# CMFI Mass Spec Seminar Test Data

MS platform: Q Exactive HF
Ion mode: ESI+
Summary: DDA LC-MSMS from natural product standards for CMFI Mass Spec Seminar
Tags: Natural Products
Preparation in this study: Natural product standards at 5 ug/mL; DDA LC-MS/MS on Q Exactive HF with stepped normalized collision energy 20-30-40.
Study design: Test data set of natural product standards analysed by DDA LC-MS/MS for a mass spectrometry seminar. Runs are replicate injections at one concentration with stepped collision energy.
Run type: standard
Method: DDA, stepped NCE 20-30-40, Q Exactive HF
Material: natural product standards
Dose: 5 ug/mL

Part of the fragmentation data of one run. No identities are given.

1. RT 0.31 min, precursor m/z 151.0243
67.055 | 281 / 75.027 | 260 / 79.055 | 298 / 80.946 | 246 /
81.070 | 339 / 81.946 | 443 / 95.050 | 414 / 95.086 | 544 /
100.025 | 372 / 105.070 | 402 / 107.085 | 246 / 109.065 | 499 /
116.967 | 291 / 117.966 | 956 / 123.081 | 550 / 128.019 | 453 /
140.982 | 422 / 151.024 | 999

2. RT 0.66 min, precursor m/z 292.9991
51.954 | 54 / 61.011 | 826 / 90.948 | 59 / 112.876 | 57 /
134.956 | 224 / 150.951 | 209 / 152.967 | 161 / 153.960 | 54 /
154.979 | 89 / 168.962 | 70 / 172.992 | 615 / 178.946 | 236 /
196.956 | 394 / 214.983 | 81 / 232.995 | 999

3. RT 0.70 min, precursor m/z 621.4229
74.097 | 999 / 147.185 | 95 / 183.162 | 507 / 185.159 | 117

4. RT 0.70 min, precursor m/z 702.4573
74.097 | 999 / 85.073 | 51 / 147.186 | 102 / 183.162 | 973 /
185.159 | 215 / 220.930 | 96 / 655.109 | 52

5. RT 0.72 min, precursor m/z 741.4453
74.097 | 999 / 147.186 | 35 / 216.976 | 212 / 243.174 | 732 /
245.168 | 38 / 303.334 | 59 / 326.065 | 33 / 339.163 | 45 /
412.252 | 101

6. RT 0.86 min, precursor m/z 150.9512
61.011 | 771 / 67.055 | 39 / 72.938 | 198 / 73.047 | 690 /
82.014 | 33 / 87.907 | 46 / 90.948 | 82 / 91.058 | 999 /
95.086 | 38 / 100.025 | 59 / 102.931 | 40 / 105.918 | 40 /
109.065 | 32 / 114.073 | 39 / 117.917 | 35 / 120.941 | 251 /
128.020 | 89 / 135.928 | 99 / 136.038 | 44 / 138.951 | 168 /
146.031 | 40 / 150.951 | 211

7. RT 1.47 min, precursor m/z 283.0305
65.891 | 60 / 89.060 | 177 / 174.170 | 76 / 266.999 | 214 /
268.978 | 999

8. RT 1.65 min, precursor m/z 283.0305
73.939 | 71 / 85.069 | 71 / 89.060 | 271 / 102.865 | 78 /
107.072 | 71 / 120.024 | 69 / 126.112 | 75 / 203.077 | 78 /
219.955 | 149 / 267.000 | 188 / 268.978 | 999 / 275.208 | 88

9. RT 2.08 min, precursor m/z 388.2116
58.066 | 48 / 84.081 | 127 / 124.112 | 94 / 218.019 | 178 /
303.321 | 35 / 388.213 | 999

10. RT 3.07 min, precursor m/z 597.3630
74.097 | 999 / 76.935 | 57 / 145.130 | 67 / 163.861 | 59 /
303.318 | 74 / 316.236 | 64 / 347.657 | 66 / 371.227 | 175 /
444.316 | 183 / 557.698 | 60

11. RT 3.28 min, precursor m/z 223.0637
53.026 | 223 / 73.047 | 207 / 178.085 | 269 / 199.997 | 249 /
217.931 | 999 / 223.063 | 411

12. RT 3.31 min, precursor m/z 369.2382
57.071 | 102 / 74.097 | 999 / 216.902 | 274 / 237.259 | 47 /
295.683 | 48 / 303.312 | 66 / 315.061 | 45 / 330.729 | 44

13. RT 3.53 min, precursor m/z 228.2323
57.071 | 52 / 60.045 | 82 / 72.938 | 35 / 113.965 | 33 /
176.910 | 28 / 204.967 | 269 / 207.900 | 32 / 221.110 | 39 /
221.130 | 40 / 222.978 | 130 / 228.232 | 999

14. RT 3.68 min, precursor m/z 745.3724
144.081 | 312 / 212.128 | 168 / 355.201 | 999

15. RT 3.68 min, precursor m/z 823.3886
144.081 | 268 / 212.127 | 144 / 303.326 | 75 / 355.202 | 999 /
702.046 | 35

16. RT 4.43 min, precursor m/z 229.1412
52.939 | 48 / 67.055 | 81 / 81.078 | 47 / 109.102 | 84 /
218.215 | 249 / 229.141 | 999

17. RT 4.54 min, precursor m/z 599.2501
55.064 | 47 / 78.915 | 56 / 89.891 | 52 / 92.908 | 54 /
261.139 | 74 / 273.142 | 69 / 303.323 | 67 / 331.143 | 72 /
406.153 | 83 / 466.175 | 207 / 555.220 | 215 / 581.237 | 63 /
599.250 | 999

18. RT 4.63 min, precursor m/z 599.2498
217.205 | 63 / 217.230 | 89 / 234.128 | 65 / 242.164 | 25 /
303.317 | 34 / 331.143 | 49 / 394.157 | 51 / 406.155 | 86 /
439.190 | 38 / 466.175 | 210 / 471.178 | 88 / 497.195 | 61 /
510.316 | 25 / 555.225 | 190 / 581.242 | 48 / 599.250 | 999

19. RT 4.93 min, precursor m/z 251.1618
53.048 | 38 / 59.050 | 150 / 119.856 | 42 / 149.874 | 36 /
182.205 | 39 / 218.874 | 74 / 218.899 | 90 / 227.999 | 115 /
251.162 | 999

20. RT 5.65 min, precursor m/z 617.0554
51.036 | 55 / 59.046 | 51 / 109.936 | 54 / 170.031 | 56 /
194.071 | 67 / 307.008 | 260 / 319.013 | 58 / 335.004 | 178 /
337.017 | 293 / 353.013 | 999 / 363.000 | 377 / 381.009 | 603

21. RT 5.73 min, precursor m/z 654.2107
207.067 | 33 / 211.146 | 31 / 220.099 | 67 / 221.106 | 64 /
222.114 | 124 / 248.095 | 228 / 271.990 | 36 / 287.001 | 55 /
299.016 | 31 / 300.016 | 42 / 301.016 | 969 / 302.024 | 385 /
303.031 | 150 / 327.011 | 39 / 329.010 | 999 / 344.021 | 257 /
346.037 | 753 / 426.063 | 103

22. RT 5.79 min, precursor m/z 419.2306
57.071 | 254 / 71.086 | 313 / 74.097 | 999 / 85.102 | 143 /
149.023 | 209 / 218.058 | 40 / 346.142 | 66

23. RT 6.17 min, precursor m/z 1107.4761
87.910 | 46 / 102.108 | 54 / 243.993 | 48 / 303.168 | 53 /
326.992 | 88 / 331.163 | 56 / 348.191 | 65 / 368.036 | 142 /
369.041 | 113 / 370.035 | 999 / 376.184 | 131 / 635.159 | 75 /
678.206 | 219 / 871.052 | 52 / 1075.172 | 51

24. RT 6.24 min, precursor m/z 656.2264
83.050 | 55 / 181.134 | 93 / 206.060 | 96 / 207.068 | 287 /
207.088 | 56 / 209.129 | 78 / 221.108 | 82 / 221.947 | 67 /
222.115 | 90 / 270.980 | 57 / 277.015 | 84 / 287.984 | 101 /
291.169 | 290 / 301.016 | 161 / 302.037 | 53 / 303.031 | 999 /
305.010 | 162 / 348.053 | 320 / 348.180 | 196 / 357.040 | 148 /
385.036 | 508 / 428.077 | 130

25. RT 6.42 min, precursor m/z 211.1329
70.066 | 100 / 71.049 | 156 / 81.070 | 59 / 86.097 | 113 /
95.086 | 92 / 111.044 | 266 / 113.060 | 55 / 123.081 | 999 /
125.096 | 163 / 151.112 | 127 / 153.091 | 733 / 165.127 | 119 /
193.121 | 96 / 193.159 | 82 / 205.975 | 76 / 211.131 | 757

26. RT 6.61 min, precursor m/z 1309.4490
153.138 | 92 / 181.133 | 395 / 207.068 | 145 / 209.129 | 234 /
221.108 | 75 / 291.170 | 999 / 299.018 | 172 / 301.035 | 864 /
302.039 | 68 / 303.031 | 791 / 339.050 | 61 / 346.054 | 128 /
348.054 | 117 / 355.044 | 269 / 357.042 | 214 / 383.039 | 831 /
384.043 | 87 / 385.037 | 726 / 426.080 | 302 / 428.080 | 275 /
636.218 | 356 / 638.216 | 395

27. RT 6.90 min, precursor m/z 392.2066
57.071 | 108 / 69.034 | 67 / 74.097 | 999 / 165.055 | 138 /
181.050 | 227 / 251.091 | 110 / 319.118 | 203

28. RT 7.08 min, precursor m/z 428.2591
74.097 | 76 / 101.134 | 63 / 112.130 | 60 / 120.080 | 85 /
181.050 | 172 / 182.054 | 64 / 185.092 | 61 / 204.073 | 110 /
264.138 | 63 / 316.170 | 65 / 356.685 | 56 / 413.235 | 478 /
428.258 | 999

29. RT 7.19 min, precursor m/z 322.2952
57.071 | 102 / 69.093 | 35 / 74.097 | 999 / 102.907 | 37 /
211.239 | 46 / 279.186 | 38 / 299.062 | 45 / 303.314 | 104 /
303.353 | 53

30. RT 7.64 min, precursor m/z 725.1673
86.097 | 74 / 100.076 | 999 / 101.080 | 428 / 127.852 | 52 /
215.116 | 62 / 261.160 | 118 / 262.163 | 186 / 263.165 | 169 /
264.168 | 96 / 290.158 | 147 / 290.830 | 56 / 291.160 | 99 /
292.162 | 113 / 405.244 | 120 / 548.947 | 63 / 597.988 | 55

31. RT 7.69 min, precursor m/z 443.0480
53.010 | 43 / 54.903 | 44 / 58.066 | 47 / 74.097 | 75 /
90.977 | 999 / 151.975 | 47 / 303.332 | 115 / 375.060 | 520

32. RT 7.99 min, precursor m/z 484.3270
57.071 | 61 / 62.029 | 44 / 68.019 | 45 / 74.097 | 999 /
101.060 | 116 / 220.779 | 131 / 311.365 | 57 / 390.387 | 48

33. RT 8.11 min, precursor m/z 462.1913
57.071 | 87 / 74.097 | 999 / 107.049 | 200 / 255.065 | 832 /
389.102 | 698

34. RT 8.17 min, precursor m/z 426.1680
57.071 | 111 / 74.097 | 999 / 215.011 | 33 / 220.777 | 44 /
255.007 | 38 / 255.041 | 447 / 335.068 | 55 / 353.079 | 139

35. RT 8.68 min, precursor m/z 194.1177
58.066 | 305 / 82.934 | 43 / 135.044 | 990 / 136.164 | 30 /
141.970 | 120 / 142.978 | 35 / 143.002 | 41 / 169.220 | 30 /
170.973 | 84 / 194.117 | 999

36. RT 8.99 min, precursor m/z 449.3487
57.071 | 110 / 74.097 | 951 / 292.200 | 31 / 293.186 | 42 /
302.186 | 73 / 376.259 | 999

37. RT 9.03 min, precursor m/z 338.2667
145.084 | 58 / 170.981 | 51 / 218.773 | 113 / 218.797 | 133 /
338.266 | 999

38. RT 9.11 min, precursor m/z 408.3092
67.942 | 25 / 74.097 | 117 / 112.858 | 30 / 218.127 | 110 /
303.315 | 27 / 369.991 | 27 / 379.922 | 24 / 408.308 | 999

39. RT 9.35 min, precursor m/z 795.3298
160.035 | 42 / 248.137 | 32 / 294.143 | 84 / 363.163 | 36 /
391.195 | 128 / 413.175 | 56 / 460.216 | 64 / 474.199 | 85 /
541.245 | 51 / 584.284 | 175 / 630.291 | 134 / 727.342 | 999 /
749.326 | 61

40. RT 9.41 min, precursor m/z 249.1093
178.078 | 65 / 179.086 | 107 / 180.044 | 48 / 191.086 | 85 /
192.093 | 96 / 193.101 | 177 / 203.085 | 46 / 205.101 | 57 /
206.074 | 46 / 206.109 | 586 / 207.080 | 73 / 207.117 | 145 /
216.092 | 160 / 219.080 | 184 / 220.087 | 69 / 220.124 | 43 /
221.097 | 164 / 221.132 | 618 / 231.117 | 228 / 233.096 | 108 /
234.104 | 999 / 234.130 | 73

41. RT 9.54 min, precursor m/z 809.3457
61.035 | 33 / 174.050 | 52 / 205.095 | 60 / 221.163 | 76 /
234.973 | 58 / 248.136 | 43 / 294.142 | 99 / 324.755 | 35 /
370.047 | 35 / 405.213 | 186 / 427.193 | 51 / 474.199 | 84 /
541.241 | 48 / 584.279 | 123 / 612.881 | 46 / 630.285 | 145 /
741.358 | 999

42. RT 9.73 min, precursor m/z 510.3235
57.071 | 87 / 58.012 | 42 / 74.097 | 999 / 239.788 | 48 /
266.841 | 43 / 303.321 | 92 / 459.928 | 57

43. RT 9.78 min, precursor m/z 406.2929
74.097 | 124 / 115.942 | 44 / 137.092 | 45 / 225.073 | 48 /
303.329 | 68 / 342.149 | 53 / 347.254 | 69 / 380.423 | 45 /
388.282 | 62 / 406.295 | 999

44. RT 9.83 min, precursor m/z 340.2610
57.071 | 116 / 74.097 | 999 / 98.985 | 421

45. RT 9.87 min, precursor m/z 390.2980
52.952 | 27 / 74.097 | 122 / 160.167 | 35 / 184.888 | 32 /
216.957 | 60 / 216.983 | 180 / 303.333 | 68 / 390.300 | 999

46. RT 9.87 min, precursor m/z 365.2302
106.139 | 150 / 130.141 | 145 / 170.001 | 160 / 173.871 | 151 /
188.961 | 140 / 196.213 | 161 / 213.053 | 239 / 283.081 | 138 /
303.105 | 153 / 303.971 | 145 / 317.080 | 259 / 319.098 | 186 /
321.111 | 136 / 335.091 | 323 / 347.128 | 486 / 349.105 | 999 /
349.839 | 147 / 350.116 | 428 / 365.226 | 798

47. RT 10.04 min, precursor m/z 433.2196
55.970 | 38 / 57.071 | 85 / 71.086 | 103 / 73.016 | 42 /
85.102 | 81 / 90.977 | 78 / 149.023 | 80 / 218.008 | 207 /
303.333 | 41 / 433.219 | 999

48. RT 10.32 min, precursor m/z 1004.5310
174.050 | 127 / 202.046 | 55 / 209.042 | 121 / 213.037 | 145 /
214.045 | 140 / 320.109 | 61 / 345.203 | 108 / 381.242 | 67 /
397.234 | 250 / 409.235 | 227 / 419.216 | 58 / 427.244 | 75 /
429.262 | 243 / 441.262 | 68 / 451.246 | 56 / 453.226 | 89 /
596.320 | 46 / 607.398 | 71 / 614.330 | 57 / 618.304 | 58 /
636.313 | 214 / 936.544 | 999

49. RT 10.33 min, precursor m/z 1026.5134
131.008 | 32 / 172.034 | 46 / 174.050 | 172 / 202.045 | 136 /
213.038 | 100 / 214.045 | 146 / 236.027 | 34 / 240.022 | 44 /
303.342 | 47 / 339.194 | 32 / 397.235 | 999 / 419.217 | 193 /
427.244 | 32 / 429.261 | 326 / 451.245 | 140 / 459.206 | 32 /
596.317 | 65 / 618.300 | 51 / 636.311 | 238 / 958.518 | 31

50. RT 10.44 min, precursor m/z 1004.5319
174.050 | 145 / 202.043 | 94 / 209.042 | 137 / 213.037 | 155 /
214.045 | 235 / 285.183 | 61 / 311.198 | 72 / 345.201 | 119 /
381.239 | 88 / 397.234 | 383 / 409.235 | 244 / 419.216 | 104 /
427.244 | 109 / 429.263 | 316 / 441.261 | 68 / 453.220 | 126 /
582.303 | 65 / 607.395 | 72 / 614.324 | 62 / 618.297 | 91 /
636.312 | 310 / 936.544 | 999

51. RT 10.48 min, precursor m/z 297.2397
57.071 | 147 / 67.055 | 82 / 69.071 | 75 / 71.086 | 62 /
81.070 | 159 / 83.086 | 98 / 85.102 | 59 / 92.905 | 61 /
95.086 | 146 / 107.086 | 65 / 109.102 | 79 / 121.101 | 68 /
123.118 | 52 / 140.087 | 52 / 164.952 | 57 / 179.841 | 57 /
297.240 | 999

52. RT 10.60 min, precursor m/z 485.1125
53.900 | 36 / 53.903 | 28 / 62.924 | 22 / 74.097 | 33 /
97.047 | 22 / 129.991 | 25 / 188.208 | 22 / 216.791 | 167 /
249.986 | 25 / 303.339 | 37 / 485.112 | 999

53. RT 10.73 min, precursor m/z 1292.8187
136.088 | 48 / 575.387 | 31 / 646.426 | 53 / 787.536 | 33 /
832.553 | 35 / 1084.746 | 108 / 1112.742 | 260 / 1134.724 | 364 /
1196.834 | 44 / 1206.825 | 78 / 1224.830 | 999

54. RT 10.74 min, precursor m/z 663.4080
55.084 | 33 / 431.167 | 44 / 439.203 | 35 / 443.275 | 50 /
461.290 | 175 / 461.351 | 40 / 479.297 | 78 / 501.315 | 79 /
627.383 | 103 / 645.397 | 473 / 663.399 | 999

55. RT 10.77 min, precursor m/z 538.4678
57.071 | 97 / 74.097 | 999 / 94.051 | 33 / 129.988 | 79 /
159.998 | 106 / 282.280 | 124 / 283.283 | 175

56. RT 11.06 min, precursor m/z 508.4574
57.071 | 106 / 59.987 | 32 / 74.097 | 999 / 198.207 | 38 /
217.125 | 168 / 217.151 | 59 / 268.726 | 43 / 303.320 | 52 /
305.086 | 38 / 429.993 | 38

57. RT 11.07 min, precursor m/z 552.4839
57.071 | 51 / 74.097 | 999 / 174.108 | 43 / 216.761 | 162 /
216.788 | 142 / 222.963 | 45 / 303.336 | 68 / 456.556 | 49

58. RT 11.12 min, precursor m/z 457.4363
57.070 | 51 / 74.097 | 999 / 137.989 | 36 / 173.794 | 31 /
289.981 | 33 / 303.313 | 95 / 303.355 | 57 / 401.222 | 83

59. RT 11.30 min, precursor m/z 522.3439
57.071 | 37 / 74.097 | 180 / 277.119 | 31 / 303.343 | 40 /
369.298 | 999

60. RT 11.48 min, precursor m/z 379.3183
130.835 | 31 / 216.771 | 128 / 216.798 | 121 / 303.327 | 78 /
379.318 | 999
